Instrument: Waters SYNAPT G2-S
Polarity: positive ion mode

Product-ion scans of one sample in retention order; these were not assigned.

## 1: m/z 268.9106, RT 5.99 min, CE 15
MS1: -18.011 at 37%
mass/charge | RA
--- | ---
210.8821 | 100
189.7888 | 86
258.8951 | 86
211.1170 | 81
171.0992 | 76
242.2738 | 71
188.8780 | 67
107.9064 | 64
149.9079 | 59
97.9673 | 54
60.9996 | 52
152.9097 | 52
156.9789 | 52
143.0417 | 48
148.9194 | 48
139.8649 | 45
216.9359 | 43
140.9884 | 40
147.9249 | 33

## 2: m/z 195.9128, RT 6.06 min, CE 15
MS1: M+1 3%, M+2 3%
mass/charge | RA
--- | ---
138.9531 | 100
156.9617 | 71
166.9377 | 30
72.9367 | 22
113.9632 | 18
118.9209 | 18
115.9630 | 17
116.9276 | 17
165.9804 | 17

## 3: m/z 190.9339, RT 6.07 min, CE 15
mass/charge | RA
--- | ---
105.9619 | 100
107.0551 | 85
189.1755 | 85
111.9676 | 68
136.0457 | 59
115.9764 | 56
117.0707 | 53
135.0433 | 49
152.0599 | 44
112.9747 | 41

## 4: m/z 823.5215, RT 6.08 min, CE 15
mass/charge | RA
--- | ---
120.0833 | 100
456.7889 | 93
800.4310 | 81
801.0984 | 78
510.9152 | 74
737.8387 | 72
800.0502 | 69
752.7480 | 65
776.2565 | 65
721.1025 | 64
751.8588 | 62
675.8347 | 61
667.6375 | 60
330.1511 | 58
676.3293 | 58
201.1262 | 54
385.2590 | 54
640.3384 | 54
687.8393 | 54
794.2496 | 50
143.1201 | 49
282.9588 | 47
461.2045 | 47
70.0633 | 46
813.9030 | 46
195.0924 | 44
525.1902 | 44
549.1613 | 44
319.1209 | 43
324.1937 | 43
642.2984 | 43
713.3439 | 43
311.1421 | 42
593.1367 | 42
608.9603 | 42
226.1212 | 40

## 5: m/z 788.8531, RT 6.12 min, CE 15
mass/charge | RA
--- | ---
184.0734 | 100
788.8423 | 52
786.9878 | 42
757.7407 | 35
786.4099 | 30
786.7396 | 29
683.2034 | 29
786.9673 | 29
787.1849 | 25
239.9862 | 23
772.4313 | 21
760.3878 | 21
725.5687 | 21
524.7634 | 20
770.1989 | 20
777.6032 | 19
86.0967 | 19
755.5337 | 18
203.8299 | 18
648.1395 | 18
73.0955 | 18
107.0688 | 18
596.6011 | 17
787.0858 | 17
425.2852 | 16
741.2354 | 16
778.4150 | 16
779.9973 | 16
359.0304 | 15
762.4099 | 15
120.0835 | 15
552.2667 | 14
661.5825 | 14
649.3277 | 14
183.1018 | 14
131.8402 | 13

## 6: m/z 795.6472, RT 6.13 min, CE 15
mass/charge | RA
--- | ---
793.5232 | 100
404.2452 | 78
793.7526 | 71
790.1785 | 68
759.3959 | 59
789.6790 | 51
110.0711 | 51
160.0924 | 49
690.0652 | 49
120.0806 | 45
793.6541 | 44
408.7230 | 41
706.7420 | 38
353.0756 | 35
453.2691 | 35
619.5568 | 35
303.1544 | 33
403.4732 | 31
352.3327 | 31
514.2581 | 31
651.3102 | 31
724.3655 | 30
652.3177 | 30
692.8825 | 28
694.3630 | 28
732.9875 | 28
192.1148 | 28
612.2750 | 28
548.2653 | 27
604.3672 | 26
658.6616 | 26
786.3770 | 25
504.7564 | 24
614.6248 | 24
711.7993 | 24
254.2056 | 24

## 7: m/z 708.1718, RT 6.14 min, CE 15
mass/charge | RA
--- | ---
86.0971 | 100
84.0817 | 97
618.3467 | 90
692.8925 | 86
663.2767 | 69
576.3702 | 68
665.9596 | 65
391.2335 | 63
609.9135 | 62
490.2540 | 60
350.2157 | 53
73.0550 | 51
136.0738 | 50
215.1692 | 50
555.8393 | 49
576.2787 | 49
533.8104 | 47
645.3297 | 47
548.7487 | 46
680.6663 | 46
128.1072 | 45
224.1113 | 45
620.3262 | 42
534.3215 | 41
589.8812 | 41
593.0709 | 41
392.7299 | 40
184.0713 | 38
250.1266 | 38
460.7387 | 38
549.4531 | 38
252.1698 | 37
222.0907 | 36
622.6365 | 36
434.4068 | 35
474.0627 | 35

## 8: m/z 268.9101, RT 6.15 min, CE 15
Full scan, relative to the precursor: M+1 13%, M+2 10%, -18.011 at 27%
mass/charge | RA
--- | ---
212.8797 | 100
157.8892 | 91
227.1744 | 91
165.0695 | 85
210.9422 | 82
51.9401 | 65
201.0412 | 62
173.8700 | 59
182.9326 | 59
168.8719 | 53
195.9979 | 53
210.8743 | 50
243.1724 | 47
146.0713 | 44
156.0901 | 44
205.0609 | 44
205.8653 | 44
213.1397 | 41

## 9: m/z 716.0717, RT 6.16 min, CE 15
mass/charge | RA
--- | ---
359.4262 | 100
130.9064 | 86
308.3143 | 81
706.1580 | 75
592.0312 | 68
184.0733 | 67
692.8743 | 63
129.1035 | 59
387.1840 | 58
242.0913 | 53
623.1897 | 53
197.1315 | 52
110.0714 | 49
614.3699 | 42
526.2896 | 40
121.0829 | 39
673.6034 | 39
111.0929 | 38
537.0073 | 38
199.1814 | 37
642.0334 | 37
658.3844 | 36
84.0455 | 35
511.3345 | 35
538.3774 | 35
568.8113 | 35
552.7377 | 34
621.3306 | 34
74.0978 | 33
101.1103 | 33
688.8397 | 33
222.1201 | 32
284.1147 | 32
379.2171 | 32
657.6469 | 31
86.0973 | 28

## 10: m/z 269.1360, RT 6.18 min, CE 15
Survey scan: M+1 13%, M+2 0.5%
mass/charge | RA
--- | ---
138.9552 | 100
151.9154 | 76
260.0045 | 69
237.1810 | 67
269.1360 | 60
221.2595 | 56
114.8851 | 50
67.0057 | 49
154.1275 | 47
249.8986 | 44
238.8088 | 42
138.9466 | 40
171.9304 | 40
227.2677 | 40
138.8807 | 38
256.1103 | 38
182.8594 | 37
122.9240 | 34
203.7682 | 34
169.0762 | 32
202.1324 | 32
255.2297 | 32
146.9062 | 31
162.0104 | 31
210.7936 | 31
232.9789 | 31
261.1284 | 30
166.9998 | 28
93.0213 | 27
111.9931 | 27
157.9715 | 27
208.0936 | 27
115.9642 | 27
227.0852 | 26
186.9368 | 25
168.9229 | 24

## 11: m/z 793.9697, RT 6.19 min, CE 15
mass/charge | RA
--- | ---
767.5312 | 100
792.1234 | 90
790.3329 | 85
791.2945 | 81
738.4117 | 71
774.6150 | 68
790.0808 | 63
374.6930 | 61
84.0820 | 56
728.3500 | 55
679.8315 | 54
790.4654 | 51
325.8486 | 50
765.4150 | 50
785.0157 | 47
204.0901 | 45
766.0394 | 44
638.2885 | 43
521.2139 | 41
690.1110 | 40
636.3631 | 39
614.8679 | 38
442.2710 | 38
482.3725 | 37
537.8087 | 37
584.7888 | 37
768.1045 | 37
285.1308 | 36
468.2755 | 35
419.3388 | 34
490.2319 | 34
110.0736 | 34
628.3207 | 34
784.6963 | 34
424.6713 | 33
488.7318 | 33

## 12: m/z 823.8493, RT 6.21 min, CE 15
mass/charge | RA
--- | ---
257.7869 | 100
811.4108 | 69
820.8588 | 66
415.7872 | 51
635.3309 | 41
809.4136 | 41
795.4068 | 38
748.2402 | 36
770.9090 | 32
139.0872 | 30
778.1896 | 30
120.0811 | 29
545.2634 | 28
734.0293 | 26
98.0257 | 25
110.8905 | 25
420.7121 | 25
779.9960 | 25
571.7361 | 24
530.7675 | 23
540.7812 | 23
700.7700 | 23
702.4099 | 23
712.0361 | 23
358.1737 | 22
104.0537 | 22
325.1115 | 21
641.7670 | 21
666.5638 | 21
280.1278 | 20
809.7158 | 20
272.1776 | 20
494.8356 | 19
537.9868 | 19
323.1479 | 19
350.2189 | 18

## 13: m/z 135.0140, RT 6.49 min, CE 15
mass/charge | RA
--- | ---
135.0148 | 100
109.0090 | 44
91.0931 | 37
108.0559 | 27

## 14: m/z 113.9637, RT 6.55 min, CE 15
mass/charge | RA
--- | ---
56.1307 | 100

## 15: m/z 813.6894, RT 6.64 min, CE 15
mass/charge | RA
--- | ---
184.0735 | 100
86.0971 | 14
185.0754 | 11
125.0013 | 10
813.6794 | 9
789.9897 | 4
688.3458 | 3
813.6998 | 3
729.6334 | 3
752.4934 | 3
136.0798 | 3
554.5295 | 3
529.5630 | 3
792.4266 | 3
138.0558 | 2
657.6567 | 2
774.2747 | 2
87.1003 | 2
145.0973 | 2
186.0889 | 2
184.1352 | 2
538.2300 | 2
702.3706 | 2
577.5227 | 2
652.4482 | 2

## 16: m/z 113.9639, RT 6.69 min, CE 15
mass/charge | RA
--- | ---
103.9030 | 100

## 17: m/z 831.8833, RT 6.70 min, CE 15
mass/charge | RA
--- | ---
184.0743 | 100
649.5096 | 22
86.0957 | 14
773.5114 | 7
827.0178 | 7
545.9150 | 7
529.2572 | 6
132.0069 | 5
605.2933 | 5
649.5281 | 5
814.8212 | 4
651.5852 | 4
513.6027 | 4
613.8310 | 4
651.5358 | 3
252.1038 | 3
648.5016 | 3
650.5257 | 3
718.8159 | 3
99.0555 | 3
126.0039 | 3
86.1003 | 3
110.0692 | 3
348.1436 | 3
634.1577 | 3
326.1601 | 3
708.3639 | 3
131.0814 | 3
650.5868 | 3
357.0660 | 2
574.1817 | 2
627.5406 | 2
652.5948 | 2
157.0663 | 2
705.6371 | 2
615.0726 | 2

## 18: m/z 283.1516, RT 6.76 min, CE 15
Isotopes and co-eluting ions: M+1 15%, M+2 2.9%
mass/charge | RA
--- | ---
283.1511 | 100
209.8727 | 19
71.9275 | 16
201.1115 | 15
130.0764 | 15
94.0643 | 15
202.1353 | 14
227.8788 | 12
241.0935 | 11
175.8637 | 10
119.0868 | 8
70.9579 | 8
90.0337 | 8
134.0948 | 8
62.9289 | 7
130.1217 | 7
207.0115 | 7
218.8713 | 7
144.0485 | 7
191.1314 | 7
113.9617 | 7
269.1553 | 7
116.9324 | 5

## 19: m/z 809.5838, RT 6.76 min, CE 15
mass/charge | RA
--- | ---
184.0738 | 100
809.5839 | 11
86.0982 | 9
185.0760 | 7
626.5152 | 5
86.0943 | 5
125.0004 | 4
625.5112 | 4
570.9399 | 2
604.5375 | 2

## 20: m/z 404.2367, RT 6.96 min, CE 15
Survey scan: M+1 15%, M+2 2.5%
mass/charge | RA
--- | ---
404.2359 | 100
321.2116 | 60
242.0577 | 22
173.9687 | 21
319.1873 | 18
263.2525 | 17
381.1473 | 15
136.9317 | 15
177.9250 | 14
295.1952 | 13
301.1311 | 13
288.1623 | 12
173.0619 | 11
264.2218 | 11
139.1297 | 11
84.9608 | 10
262.9937 | 10
286.2512 | 10
109.1025 | 10
163.1082 | 9
162.9436 | 9
322.2138 | 9
323.2781 | 9
212.9977 | 8
230.9307 | 8
271.8246 | 8
310.1360 | 8
109.9842 | 8
198.0102 | 8
201.1270 | 8
204.1095 | 8
244.1568 | 8
123.9943 | 7
185.0897 | 7
211.2259 | 7
237.0592 | 7

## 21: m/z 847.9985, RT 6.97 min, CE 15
mass/charge | RA
--- | ---
571.3470 | 100
120.0806 | 59
626.2921 | 45
839.6992 | 45
786.6665 | 42
665.3044 | 40
130.8593 | 38
792.0540 | 38
298.7598 | 35
777.8520 | 32
724.8212 | 31
754.4377 | 31
84.0439 | 30
668.3500 | 28
844.4363 | 28
136.0881 | 26
597.4991 | 25
468.2076 | 24
153.0681 | 24
195.0856 | 24
110.0716 | 23
367.1595 | 23
545.2614 | 23
798.4144 | 21
336.1591 | 21
591.0997 | 21
622.3312 | 20
683.3167 | 20
782.5479 | 20
807.4525 | 20
653.6399 | 19
774.8713 | 19
813.5414 | 19
842.4501 | 19
226.1166 | 18
664.2658 | 18

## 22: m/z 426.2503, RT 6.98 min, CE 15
mass/charge | RA
--- | ---
426.2520 | 100
426.2458 | 52
162.9464 | 10
189.0579 | 10
160.9737 | 8
95.0176 | 6
289.1742 | 6
417.8175 | 5
343.8293 | 5
193.0487 | 5
413.2410 | 4
334.7897 | 4
406.2438 | 4
343.1909 | 4
314.8384 | 4
176.1970 | 4
213.0200 | 4
267.1533 | 4
420.5157 | 4
125.0337 | 3
166.0015 | 3
184.0760 | 3
239.0515 | 3
118.9176 | 3
323.2302 | 3
326.8040 | 3
326.9238 | 3
196.9200 | 3
223.0200 | 3
418.2499 | 3
169.9724 | 3
264.2706 | 3
304.1147 | 3
167.9983 | 3
220.9604 | 3
339.8277 | 2

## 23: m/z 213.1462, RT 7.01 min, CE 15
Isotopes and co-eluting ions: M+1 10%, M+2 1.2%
mass/charge | RA
--- | ---
197.0904 | 100
72.9928 | 100
83.9277 | 91
156.0928 | 87
97.9708 | 83
169.0599 | 83
211.0998 | 74
96.9597 | 65
139.0549 | 65
146.9986 | 61

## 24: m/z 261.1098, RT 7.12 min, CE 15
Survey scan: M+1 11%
mass/charge | RA
--- | ---
127.9090 | 100
81.0586 | 94
132.9082 | 94
133.9120 | 90
225.1649 | 67
113.9100 | 62
187.0025 | 60
213.0557 | 60
124.0225 | 58
202.9073 | 58
125.0557 | 52
148.9194 | 48
244.1791 | 48
137.0872 | 42
145.9665 | 42
183.0368 | 35
188.0290 | 35
105.9137 | 33
106.0654 | 33
209.8340 | 33
190.0769 | 31
130.9492 | 29
223.9120 | 29
166.8982 | 27

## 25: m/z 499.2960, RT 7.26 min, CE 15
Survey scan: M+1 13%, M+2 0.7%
mass/charge | RA
--- | ---
316.3112 | 100
119.0844 | 91
462.2653 | 89
484.7652 | 86
241.1257 | 84
300.2357 | 84
82.0672 | 82
323.1555 | 82
183.1165 | 80
228.1812 | 80
211.1520 | 75
85.1000 | 73
126.0230 | 70
111.1160 | 64
200.8396 | 64
320.2472 | 59
299.1007 | 57
447.2903 | 57
199.0982 | 55
445.2501 | 55
108.0923 | 52
293.2303 | 52
353.9051 | 52
453.2589 | 52
161.0189 | 52
327.2250 | 50
388.8577 | 50
148.0040 | 48
361.7774 | 48
383.7220 | 48
463.2661 | 48
319.2506 | 45
483.1050 | 45
184.8952 | 43
224.1568 | 43
368.1910 | 43

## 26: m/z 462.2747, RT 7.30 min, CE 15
mass/charge | RA
--- | ---
462.2770 | 100
337.2536 | 4
126.0237 | 4
227.1450 | 4
210.1372 | 3
412.1991 | 3
185.1303 | 2
340.7625 | 2
274.2520 | 2
446.2545 | 2
85.1010 | 2
232.9524 | 2
319.2444 | 2
413.7180 | 2
417.0498 | 2
180.0932 | 2
136.9881 | 2
209.1355 | 2
159.1165 | 2
291.1233 | 2
303.1403 | 2
321.2062 | 2
208.0637 | 2
431.7643 | 2
177.1305 | 2
401.4609 | 2
121.1004 | 2
173.0843 | 2
105.0723 | 1
167.0889 | 1
163.1473 | 1
394.2026 | 1
135.0789 | 1
134.0925 | 1
210.1234 | 1
340.1497 | 1

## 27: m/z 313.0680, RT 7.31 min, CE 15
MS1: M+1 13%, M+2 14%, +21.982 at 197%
mass/charge | RA
--- | ---
103.8861 | 100
88.0210 | 14
225.0286 | 11
189.9658 | 11
105.0345 | 9
209.8752 | 9
262.1160 | 9
178.8721 | 9
179.9961 | 9
208.2623 | 8
135.0159 | 8
185.1352 | 8
173.8701 | 7
136.8958 | 7
204.2106 | 7
253.8874 | 7
224.0232 | 6
308.9595 | 6
106.0334 | 6
194.8686 | 6
287.9738 | 6
109.0134 | 6
146.0799 | 5
69.0680 | 5
222.9746 | 5
238.0072 | 5
274.9578 | 5
199.0774 | 5
72.0454 | 5
130.1563 | 5
212.8765 | 5
155.0825 | 5
180.9920 | 5
208.9315 | 5
168.9970 | 4
211.8936 | 4

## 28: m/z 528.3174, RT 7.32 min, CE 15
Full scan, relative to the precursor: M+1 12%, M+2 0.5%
mass/charge | RA
--- | ---
528.3187 | 100
127.8918 | 6
448.4063 | 2
413.3141 | 2
435.9270 | 2
489.3677 | 1
396.3512 | 1
441.0446 | 1
506.3138 | 1
366.9951 | 1
506.1307 | 1
475.6871 | 1
493.8174 | 1
380.2352 | 1
511.0850 | 1
519.8034 | 1
119.9716 | 1
419.7719 | 1
523.5266 | 1
513.0091 | 1
486.3214 | 1
504.3142 | 1
410.8282 | 1
457.0674 | 1
370.0591 | 1
152.0536 | 1
333.1603 | 1
450.3880 | 1
452.8093 | 1
518.4697 | 1
437.9330 | 1
501.0883 | 1
341.1136 | 1
173.9869 | 1
337.2452 | 1
209.8327 | 1

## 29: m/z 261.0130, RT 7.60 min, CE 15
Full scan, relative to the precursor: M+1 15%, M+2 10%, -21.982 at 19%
mass/charge | RA
--- | ---
187.9032 | 100
161.1216 | 89
168.9260 | 74
176.0874 | 64
164.1461 | 58
165.0940 | 58
132.0563 | 53
159.1200 | 53
141.0518 | 42
229.0958 | 42
130.0793 | 40
104.1057 | 38
134.0667 | 38
141.0822 | 36
159.9662 | 36
194.9010 | 34
227.1086 | 34
151.9221 | 32
156.0677 | 32
188.0691 | 32
159.0696 | 32
131.0727 | 30
157.9771 | 30
87.9701 | 28
146.0988 | 28
218.1551 | 28
68.9663 | 26
195.8695 | 26

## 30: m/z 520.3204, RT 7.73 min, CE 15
mass/charge | RA
--- | ---
520.3210 | 100
401.1654 | 2
383.8638 | 2
213.1649 | 1
504.7954 | 1
510.2750 | 1
492.7738 | 1
88.0221 | 1
438.6956 | 1
147.1159 | 1
220.9261 | 1
445.8407 | 1
497.8657 | 1
377.1853 | 1
513.0016 | 1
483.8100 | 1
349.7554 | 1
379.8224 | 1
506.3557 | 1
193.0183 | 1
210.0004 | 1
237.9911 | 1
273.1440 | 1
397.2574 | 1
319.1685 | 1
448.7240 | 1
227.1455 | 1
447.7936 | 1
479.3377 | 1
504.9435 | 1
210.9323 | 1
315.2255 | 1
348.2016 | 1
392.8284 | 1
178.0103 | 1
104.1089 | 1

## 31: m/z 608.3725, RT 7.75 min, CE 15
mass/charge | RA
--- | ---
608.3722 | 100
460.4663 | 8
223.9156 | 5
517.9581 | 5
269.9019 | 5
184.0679 | 4
88.0207 | 4
312.9482 | 4
136.0217 | 3
579.8684 | 3
223.9091 | 3
369.8488 | 3
533.7211 | 3
375.6544 | 3
132.0503 | 2
356.9310 | 2
559.3373 | 2
350.2845 | 2
475.2865 | 2
529.7639 | 2
281.1052 | 2
356.1277 | 2
416.0688 | 2
184.8876 | 2
237.9254 | 2
332.1275 | 2
193.9563 | 2
225.9077 | 2
343.1938 | 2
435.3391 | 2
484.5763 | 2
565.3398 | 2
297.9758 | 2
324.1819 | 2
333.2377 | 2
588.0963 | 2

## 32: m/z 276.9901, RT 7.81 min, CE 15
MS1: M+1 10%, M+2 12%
mass/charge | RA
--- | ---
201.0453 | 100
195.9156 | 78
201.0525 | 60
132.9022 | 59
235.1691 | 49
179.1088 | 40
156.8878 | 38
197.0888 | 34
234.2485 | 32
238.9107 | 31
145.1062 | 30
133.9139 | 26
261.1410 | 26
127.0506 | 25
128.0601 | 25
231.0124 | 25
235.1624 | 22
266.0365 | 22
86.9502 | 22
151.0786 | 21
236.1756 | 21
117.0681 | 20
147.0111 | 20
173.0548 | 20
175.9686 | 20
151.0187 | 19
192.0722 | 19
150.9949 | 18
154.1506 | 18
125.0238 | 18
96.9403 | 18
134.1071 | 17
259.1178 | 17
157.8920 | 17
183.1195 | 17
149.9078 | 16

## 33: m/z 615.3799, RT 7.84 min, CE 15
mass/charge | RA
--- | ---
615.3798 | 100
557.1613 | 5
498.1488 | 3
499.1489 | 3
591.4916 | 2
549.3156 | 1
564.1085 | 1
579.7708 | 1
588.2549 | 1
216.1331 | 1
248.8468 | 1
589.9973 | 1
376.1123 | 1
319.2520 | 1
595.3490 | 1
468.9948 | 1
600.9290 | 1
449.1584 | 1
582.8192 | 1
550.4190 | 1
584.4290 | 1
462.9591 | 1
530.7651 | 1
595.7114 | 1
597.2038 | 1
532.7681 | 1
570.3315 | 1
609.0061 | 1
452.9610 | 1
549.8426 | 1
604.7206 | 1
443.5446 | 1
176.1250 | 1
264.2836 | 1
425.3156 | 1
444.7078 | 1

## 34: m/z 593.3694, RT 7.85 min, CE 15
mass/charge | RA
--- | ---
593.3689 | 100
561.0814 | 2
540.3384 | 1
565.1582 | 1
566.0648 | 1
431.4710 | 1
545.7119 | 1
382.4288 | 1
561.3558 | 1
458.0357 | 1
511.2207 | 1
534.5475 | 1
549.2684 | 1
569.9932 | 1
398.1408 | 1
519.1454 | 1
578.7361 | 1
350.9925 | 1
563.4807 | 1
584.2969 | 1
570.0054 | 1
535.7579 | 1

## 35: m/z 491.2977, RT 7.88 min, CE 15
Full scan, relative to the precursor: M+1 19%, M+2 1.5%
mass/charge | RA
--- | ---
491.2999 | 100
455.2802 | 2
452.9098 | 1
159.1173 | 1
375.2227 | 1
417.2487 | 1
487.8816 | 1
456.5381 | 1
463.7858 | 1
475.3001 | 1
288.9211 | 1
214.8862 | 1
444.7007 | 1
215.1049 | 1
270.8741 | 1
290.1147 | 1
358.2118 | 1
464.9185 | 1
199.0649 | 1
285.0199 | 1
377.2195 | 1
484.7288 | 1
221.0824 | 1
299.8086 | 1
457.0866 | 1
258.9997 | 1
416.1346 | 1
486.9686 | 1
150.9857 | 1
277.1017 | 1
463.7513 | 1
216.0668 | 1
322.2646 | 1
343.2104 | 1
476.3921 | 1
296.8979 | 1

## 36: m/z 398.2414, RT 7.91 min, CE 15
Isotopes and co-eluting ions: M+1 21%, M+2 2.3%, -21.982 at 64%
mass/charge | RA
--- | ---
398.2415 | 100

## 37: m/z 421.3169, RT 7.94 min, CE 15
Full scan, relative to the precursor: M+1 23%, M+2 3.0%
mass/charge | RA
--- | ---
376.2597 | 100
377.2639 | 30
258.0046 | 13
302.1873 | 8
292.2036 | 7
275.1727 | 5
378.2674 | 3
303.1878 | 3
293.1894 | 3
209.1273 | 3
218.1277 | 3
377.0835 | 2

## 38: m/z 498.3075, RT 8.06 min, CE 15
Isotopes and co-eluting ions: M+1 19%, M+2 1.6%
mass/charge | RA
--- | ---
498.3076 | 100
498.5928 | 1
498.4751 | 1
498.3432 | 1
498.5528 | 1
498.2563 | 1

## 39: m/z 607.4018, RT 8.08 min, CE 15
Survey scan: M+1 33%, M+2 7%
mass/charge | RA
--- | ---
607.4016 | 100
584.3572 | 1
69.8905 | 1
549.3332 | 1
585.0264 | 1

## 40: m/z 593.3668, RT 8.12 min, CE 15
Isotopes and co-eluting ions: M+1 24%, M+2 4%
mass/charge | RA
--- | ---
593.3679 | 100
593.6951 | 6
